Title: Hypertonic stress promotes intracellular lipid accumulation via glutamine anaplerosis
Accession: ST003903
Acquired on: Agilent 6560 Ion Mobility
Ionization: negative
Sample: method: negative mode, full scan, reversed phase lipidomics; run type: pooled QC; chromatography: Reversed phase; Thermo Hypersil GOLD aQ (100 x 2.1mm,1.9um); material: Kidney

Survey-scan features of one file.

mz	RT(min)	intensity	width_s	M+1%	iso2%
832.5719	13.18	2.5e4	7	51	-
621.5818	13.19	5.7e4	14	44	15
666.5087	13.19	2.9e4	22	51	-
701.5275	13.21	8.6e4	13	62	22
1410.8446	13.21	6.4e4	7	74	33
880.6062	13.23	3.5e5	7	55	17
875.5654	13.23	9.9e4	8	52	18
581.5256	13.23	6.2e4	13	-	-
1480.1257	13.23	5.3e4	13	89	-
842.5914	13.23	5.3e4	17	55	22
1436.8596	13.23	2.8e4	8	85	38
762.5650	13.24	3.4e6	15	45	11
854.5913	13.24	1.2e6	6	51	16
788.5807	13.24	1.0e6	10	47	13
792.5542	13.24	2.6e5	7	49	19
1572.1526	13.24	4.3e4	8	96	66
1506.1395	13.24	3.4e4	9	91	-
826.5932	13.24	3.3e4	11	-	-
1598.1639	13.24	2.6e4	13	96	-
766.5388	13.26	4.1e6	7	47	12
733.5461	13.26	1.9e5	6	44	13
1484.1020	13.26	1.1e5	6	88	45
1534.0929	13.26	5.7e4	5	102	-
834.5277	13.26	5.2e4	7	54	-
1510.1164	13.26	4.9e4	8	91	-
800.5768	13.26	3.9e4	8	-	-
1576.1351	13.26	3.8e4	5	93	56
759.5613	13.28	6.8e4	9	-	-
837.5505	13.28	5.1e4	6	-	-
1614.1647	13.28	4.7e4	6	106	-
1496.1196	13.28	3.6e4	6	84	44
778.5601	13.29	1.3e6	8	43	12
1526.1142	13.29	2.6e5	7	92	49
1522.1387	13.29	1.7e5	7	92	46
1548.1535	13.29	9.5e4	7	89	51
1552.1292	13.29	5.2e4	8	98	53
1500.0987	13.29	3.8e4	6	92	-
872.5624	13.31	9.3e4	14	-	-
901.5798	13.31	4.9e4	9	51	17
1538.1340	13.33	1.5e5	8	91	46
804.5764	13.34	1.4e7	12	48	12
1564.1515	13.34	8.7e5	9	95	47
1623.1393	13.34	7.3e4	9	93	50
873.5766	13.34	5.7e4	23	-	-
863.5652	13.36	1.0e6	10	48	14
716.5233	13.38	2.3e6	8	43	10
1476.0981	13.38	2.4e5	7	95	44
1534.1182	13.38	4.0e4	6	118	-
1590.1664	13.39	4.9e5	9	97	49
774.5437	13.39	4.3e5	8	-	-
584.5253	13.39	5.8e4	8	38	-
1460.0838	13.39	2.9e4	13	79	42
1502.1136	13.41	2.3e5	8	95	46
1649.1538	13.41	4.1e4	9	101	54
830.5914	13.43	6.2e6	10	48	13
742.5391	13.43	1.8e6	8	44	14
775.5496	13.43	5.2e5	9	-	-
1616.1807	13.43	1.4e5	8	99	51
686.5122	13.43	4.8e4	7	39	-
1561.1528	13.43	2.6e4	8	-	-
775.5914	13.44	3.2e5	8	-	-
1529.1311	13.44	9.2e4	8	50	19
898.5779	13.44	5.6e4	24	56	21
664.5125	13.44	5.2e4	11	44	-
1327.0757	13.46	7.4e4	8	-	-
1536.1371	13.46	5.9e4	11	-	-
801.6065	13.48	6.1e4	7	50	-
1326.0705	13.48	2.5e4	9	-	-
1356.1019	13.49	4.7e5	9	89	39
1294.0651	13.49	4.0e5	8	84	37
1318.0650	13.49	3.0e4	9	87	-
1314.0885	13.49	2.6e4	10	92	48
1382.1174	13.51	5.7e5	9	87	41
1302.0705	13.51	3.5e5	8	90	42
1268.0492	13.51	2.4e5	8	85	37
597.5314	13.53	2.3e7	11	27	4
550.5206	13.53	3.8e6	10	36	7
1328.0847	13.53	1.6e5	9	77	47
1148.0516	13.53	9.7e4	8	83	35
613.5156	13.54	1.7e5	15	40	9
248.9724	13.54	1.7e5	7	4	-
1366.1193	13.54	3.6e4	10	86	41
1320.0781	13.54	2.7e4	19	-	-
596.5312	13.56	2.5e7	15	-	-
1276.0546	13.56	3.7e5	6	85	39
586.4967	13.56	1.8e5	14	41	39
165.0191	13.56	6.4e4	30	-	-
1408.1310	13.56	4.3e4	8	91	43
801.5749	13.58	1.6e5	9	58	-
724.5286	13.59	8.1e5	8	46	-
1305.0847	13.59	8.2e4	11	47	-
1340.0830	13.59	4.9e4	11	85	45
864.6095	13.61	1.6e5	16	49	-
792.5640	13.61	8.8e4	13	48	-
873.5816	13.61	5.7e4	10	57	-
889.5808	13.63	8.7e5	9	50	16
812.5745	13.63	1.6e5	10	47	-
827.5916	13.63	3.1e4	11	-	-
746.5376	13.63	3.0e4	34	-	-
880.6056	13.64	4.0e4	9	53	-
1574.1432	13.66	3.9e4	13	97	-
1548.1329	13.66	3.3e4	14	89	-
776.5657	13.68	6.1e5	11	52	-
810.5265	13.68	5.9e4	22	52	-
803.5871	13.68	4.8e4	23	-	-
788.5462	13.69	2.0e6	17	45	13
1537.1387	13.69	4.6e4	13	-	-
747.5584	13.69	3.7e4	9	-	-
1562.1536	13.69	3.0e4	25	103	-
712.5277	13.69	2.7e4	10	43	-
750.5443	13.71	2.6e6	7	46	-
915.5954	13.71	1.1e5	9	53	18
818.5323	13.71	5.1e4	7	52	-
1540.0992	13.71	4.5e4	7	93	62
768.5541	13.73	5.8e5	10	48	-
529.4619	13.73	3.0e4	7	49	-
1546.1471	13.73	2.6e4	9	92	-
840.6119	13.76	7.6e5	11	52	14
838.5958	13.76	1.9e5	19	55	-
738.5436	13.76	1.5e5	7	45	-
801.6033	13.76	3.3e4	8	-	-
856.6068	13.78	7.9e5	16	50	16
814.5960	13.79	7.1e5	19	49	-
730.5388	13.79	2.8e5	7	43	11
779.5753	13.79	1.4e5	17	32	-
1452.0768	13.79	2.5e4	8	94	-
674.5123	13.81	3.3e4	7	51	-
1252.0542	13.82	7.6e4	7	85	38
1490.0788	13.82	6.2e4	8	100	48
1512.1326	13.82	5.8e4	13	92	-
849.5832	13.82	4.9e4	11	52	17
756.5547	13.82	4.7e4	15	48	-
1460.1037	13.82	3.5e4	8	92	45
700.5286	13.84	6.7e6	8	41	-
1402.0620	13.84	1.8e5	6	95	43
1428.0769	13.84	1.0e5	7	89	47
1486.1182	13.84	5.9e4	9	94	50
1454.0913	13.84	5.7e4	7	77	46
1496.1286	13.84	5.3e4	11	95	-
707.6550	13.84	3.5e4	18	52	18
794.5696	13.86	4.2e5	8	51	15
1475.1213	13.86	3.0e4	7	52	27
726.5441	13.87	1.9e6	10	44	-
818.5912	13.87	5.1e5	10	49	16
1522.1400	13.87	2.7e4	22	87	-
1444.1061	13.89	6.7e4	7	92	-
740.5579	13.89	6.1e4	9	42	-
1470.1173	13.89	5.7e4	12	91	-
1418.0918	13.89	2.8e4	8	90	78
844.6064	13.91	1.9e5	12	53	15
875.6002	13.91	4.6e4	12	49	-
1431.0931	13.91	2.7e4	11	-	-
1539.1486	13.91	2.6e4	25	-	-
762.5654	13.92	8.8e5	10	46	-
866.6269	13.92	2.4e5	10	52	17
676.5280	13.92	7.1e4	8	43	13
788.5742	13.94	2.3e6	9	47	-
768.5546	13.94	1.2e6	7	46	13
610.5413	13.94	3.7e5	7	42	10
882.6214	13.94	1.8e5	12	53	17
1446.1209	13.94	5.2e4	14	78	-
1532.1440	13.94	3.4e4	8	94	-
836.5415	13.94	2.9e4	8	51	-
702.5431	13.96	1.5e6	9	41	10
633.6182	13.96	1.0e5	12	43	16
703.6581	13.96	4.6e4	11	39	-
728.5587	13.97	8.8e5	10	43	13
1464.8916	13.97	2.4e5	8	82	38
636.5567	13.97	7.2e4	8	47	12
1438.8763	13.99	2.6e5	7	82	36
828.6108	13.99	7.9e4	9	55	-
777.5640	13.99	6.1e4	7	-	-
860.5988	13.99	3.8e4	11	55	-
1514.1424	13.99	3.2e4	17	81	-
888.6225	14.01	8.7e4	10	57	24
1448.1358	14.01	5.4e4	9	77	34
862.6071	14.01	4.8e4	7	57	-
239.0594	14.01	2.7e4	7	-	-
1535.1664	14.02	6.3e4	10	-	-
1602.1981	14.02	3.3e4	9	90	-
1560.1794	14.02	3.1e4	26	98	-
527.4464	14.04	8.4e4	6	40	10
1472.1333	14.06	5.5e4	18	93	101
731.5749	14.06	3.3e4	13	28	-
790.5967	14.07	8.2e6	12	45	11
764.5808	14.07	2.4e6	10	43	11
1536.1908	14.07	3.0e5	9	92	45
1510.1754	14.07	1.8e5	8	87	42
858.5894	14.07	1.3e5	7	47	-
832.5790	14.07	4.1e4	7	49	-
1484.1578	14.07	3.0e4	8	81	49
761.5782	14.09	9.0e5	7	-	-
1507.1701	14.09	5.3e4	7	129	84
1562.2047	14.11	8.4e4	12	88	49
891.5957	14.11	8.0e4	12	49	16
782.5703	14.11	7.2e4	8	47	17
884.6052	14.11	2.5e4	15	52	24
816.6120	14.12	1.2e6	18	49	15
787.5932	14.12	3.1e5	8	-	-
663.6286	14.12	7.3e4	10	44	14
752.5596	14.14	8.2e5	9	48	-
1524.1577	14.14	2.7e4	26	97	67
718.5377	14.14	2.6e4	7	39	-
609.5570	14.16	1.1e5	9	45	10
1464.1337	14.16	7.5e4	7	89	43
1498.1443	14.16	6.2e4	12	97	70
908.6362	14.16	2.4e4	9	52	22
1490.1402	14.17	4.8e5	6	94	44
812.5417	14.17	1.4e5	7	45	-
744.5550	14.19	9.0e6	7	44	10
1516.1631	14.19	1.1e5	8	92	48
917.6112	14.21	5.0e4	10	53	15
870.6222	14.21	2.8e4	10	-	-
1532.1608	14.24	2.8e5	7	92	49
714.5438	14.24	6.7e4	10	44	-
800.6244	14.24	5.0e4	8	56	-
1558.1746	14.24	4.7e4	13	99	-
1552.1864	14.24	4.4e4	9	87	48
826.6400	14.24	3.3e4	8	50	-
852.6557	14.24	3.3e4	9	55	-
778.5749	14.26	2.9e5	16	52	-
1578.2014	14.26	1.7e5	9	94	47
1604.2165	14.26	8.5e4	11	103	53
756.5804	14.27	3.8e4	17	28	-
1566.1827	14.27	2.7e4	11	92	90
832.6077	14.29	1.2e7	12	48	13
806.5914	14.29	3.0e5	12	48	15
772.5814	14.29	8.9e4	17	41	13
1594.2027	14.29	3.5e4	11	89	49
1630.2312	14.29	2.4e4	21	89	53
1620.2140	14.31	5.2e5	9	100	51
1646.2282	14.31	9.7e4	14	100	57
1576.1584	14.31	2.7e4	17	96	-
900.5935	14.32	1.6e5	17	53	17
849.5958	14.32	3.2e4	18	53	-
624.5569	14.34	3.9e5	7	41	10
740.5589	14.34	4.0e4	16	50	-
1540.1662	14.34	2.8e4	15	105	-
1591.2321	14.37	5.4e4	9	103	60
716.5575	14.37	3.4e4	10	44	-
770.5699	14.39	3.4e5	21	49	-
780.5891	14.39	1.7e5	15	48	16
677.6435	14.39	3.0e4	11	50	-
761.7015	14.39	2.7e4	41	56	-
858.6229	14.41	1.2e6	25	52	15
803.6281	14.41	7.8e5	11	52	15
1617.2477	14.41	4.2e4	12	100	52
1643.2637	14.41	3.2e4	11	112	63
829.6434	14.42	5.3e5	14	53	16
855.6591	14.42	5.0e5	13	55	16
742.5728	14.46	3.8e4	15	42	-
926.6090	14.47	3.2e4	24	56	-
796.5855	14.49	2.7e5	8	49	17
802.5617	14.51	3.3e4	37	-	-
733.7042	14.51	3.1e4	17	55	-
842.6274	14.52	4.0e5	14	54	-
884.6372	14.52	1.5e5	27	57	19
868.6425	14.52	1.1e5	36	-	-
1219.8028	14.55	9.1e4	8	70	28
1147.7817	14.55	3.5e4	7	66	-
1173.7972	14.55	2.9e4	8	69	29
1193.7872	14.57	9.8e4	8	70	28
758.5707	14.57	7.6e4	9	47	16
784.5887	14.60	2.9e4	14	45	-
1516.1659	14.60	2.7e4	9	102	62
728.5600	14.62	1.9e6	9	44	-
768.5867	14.64	2.7e4	19	49	-
869.6471	14.65	6.0e4	37	-	-
754.5755	14.69	9.5e5	12	48	-
890.6384	14.69	1.1e5	7	52	30
749.7020	14.69	5.4e4	17	54	22
822.5724	14.69	3.8e4	11	48	-
1466.9084	14.70	6.0e5	9	84	39
638.5729	14.70	5.4e5	7	45	10
690.6038	14.70	4.0e5	7	50	12
704.5591	14.70	5.8e4	8	46	-
165.0191	14.70	4.0e4	24	-	-
664.5883	14.74	4.2e5	8	45	11
730.5750	14.75	1.1e6	12	44	12
745.7062	14.75	4.2e4	11	59	-
798.5644	14.77	4.4e4	9	48	20
747.7170	14.79	2.7e4	17	49	-
756.5902	14.80	6.5e5	13	48	13
789.6069	14.80	1.6e5	7	-	-
675.6650	14.80	1.4e5	11	49	-
822.5935	14.82	3.7e4	7	51	79
782.6053	14.84	1.7e5	19	45	-
815.6240	14.84	1.5e5	10	-	-
846.6225	14.84	1.4e5	12	52	35
780.5906	14.85	2.7e5	19	49	-
843.6536	14.87	2.6e5	14	-	-
872.6378	14.89	4.9e4	17	52	21
841.6362	14.89	3.6e4	10	-	-
894.6580	14.89	2.9e4	14	59	-
637.5877	14.90	4.8e4	9	56	-
677.6698	14.92	2.7e4	16	43	-
816.6129	14.94	4.0e5	16	52	-
772.5856	14.94	3.7e5	9	47	14
854.6720	14.94	3.7e5	9	57	20
705.6757	14.94	1.7e5	8	50	16
824.6149	14.94	6.4e4	11	53	18
763.7161	14.94	4.1e4	15	54	25
777.7307	14.94	3.7e4	10	60	-
840.5779	14.94	2.9e4	12	48	-
828.6566	14.95	4.7e5	7	56	18
798.6012	14.95	4.3e5	11	50	14
710.6299	14.99	4.6e4	7	48	-
768.5901	14.99	4.2e4	12	49	-
803.7477	14.99	3.1e4	27	-	-
742.5743	15.00	4.3e4	12	51	-
684.6139	15.02	2.7e4	7	52	-
678.6040	15.04	7.9e4	9	52	14
645.5608	15.04	3.6e4	6	51	-
652.5879	15.05	5.9e4	7	46	-
744.5838	15.10	3.2e4	10	53	-
818.6278	15.12	2.5e6	12	49	13
1592.2529	15.12	3.8e4	9	93	55
792.6121	15.14	7.0e5	12	48	13
844.6435	15.15	8.3e5	14	51	15
870.6583	15.15	1.2e5	26	54	18
719.6902	15.15	3.5e4	10	47	-
650.6093	15.15	2.8e4	8	50	-
1657.3155	15.17	2.8e4	10	107	65
1631.3004	15.19	7.7e4	10	99	53
912.6642	15.19	5.0e4	25	55	20
797.6518	15.19	2.8e4	14	59	-
857.6749	15.20	3.9e6	13	52	14
860.6403	15.20	6.6e5	14	56	17
886.6524	15.20	3.4e5	17	55	17
925.6612	15.20	1.1e5	18	56	20
1670.3471	15.20	6.0e4	10	110	62
1605.2844	15.20	4.6e4	10	101	54
1673.3201	15.20	3.3e4	11	106	60
1221.8179	15.24	9.6e4	8	74	33
775.7503	15.24	3.0e4	12	51	-
1175.8119	15.24	3.0e4	8	71	28
835.6226	15.24	2.9e4	22	-	-
899.6458	15.25	7.6e4	16	56	17
1644.3316	15.25	7.4e4	10	104	59
1618.3130	15.25	3.2e4	8	93	51
831.6594	15.27	2.5e6	13	49	13
842.6687	15.28	3.6e4	7	-	-
1569.2632	15.30	4.1e4	8	100	62
808.6208	15.30	3.8e4	13	50	-
883.6894	15.30	2.9e4	18	66	-
756.5912	15.32	1.1e6	8	46	-
782.6063	15.32	4.5e5	9	50	-
1543.2457	15.32	2.7e4	8	100	-
824.5822	15.33	3.8e4	8	48	-
692.6199	15.35	2.3e6	8	45	11
646.6138	15.35	4.6e4	8	52	-
165.0190	15.35	3.6e4	13	-	-
666.6043	15.38	2.2e6	6	44	10
620.5983	15.38	5.1e4	7	53	-
791.7486	15.38	4.4e4	17	61	22
683.5937	15.38	2.6e4	8	55	-
1163.7486	15.40	2.6e4	37	69	34
732.5903	15.42	4.5e4	8	53	78
1018.7397	15.42	2.8e4	7	64	-
758.6064	15.43	8.1e5	9	49	15
784.6213	15.43	3.3e5	11	50	14
843.6554	15.43	1.4e5	8	-	-
817.6385	15.43	9.9e4	7	-	-
826.5938	15.43	3.5e4	5	-	-
787.7526	15.45	2.9e4	10	62	-
850.6320	15.47	4.3e4	7	55	-
717.7119	15.53	1.0e5	10	51	-
826.6319	15.55	2.0e5	9	51	16
856.6881	15.58	7.6e5	7	-	-
800.6170	15.58	3.8e5	12	51	14
924.6743	15.58	3.6e4	7	-	-
810.6803	15.58	3.1e4	7	58	-
860.6869	15.62	5.4e4	15	-	-
747.7226	15.63	8.0e4	9	56	20
984.7408	15.65	2.7e4	8	64	-
712.6455	15.67	5.3e4	6	50	-
680.6195	15.70	1.9e5	6	46	12
834.6669	15.70	2.9e4	15	34	-
871.6837	15.75	5.5e4	22	-	-
678.6401	15.77	3.4e4	7	56	-
1009.7466	15.78	2.6e4	12	70	-
845.6732	15.80	3.2e5	17	-	-
810.6369	15.88	5.0e4	9	54	-
986.7564	15.88	3.4e4	11	66	-
784.6218	15.92	3.0e5	7	50	-
960.7410	15.93	5.6e4	7	68	25
720.6505	15.93	4.0e4	11	50	-
694.6354	15.98	3.1e6	6	46	11
112.9852	15.98	1.3e5	176	-	-
648.6293	15.98	5.6e4	7	51	-
762.6221	15.98	5.3e4	7	50	-
711.6246	15.98	4.1e4	6	53	-
684.6057	15.98	4.0e4	6	51	44
833.7950	16.00	3.0e4	17	61	-
812.6513	16.00	2.7e4	10	49	-
786.6365	16.03	1.9e5	8	47	15
898.6888	16.03	3.2e4	17	61	22
914.6824	16.05	1.6e5	14	53	18
885.7055	16.05	8.0e4	17	53	17
872.6742	16.06	3.1e5	15	55	17
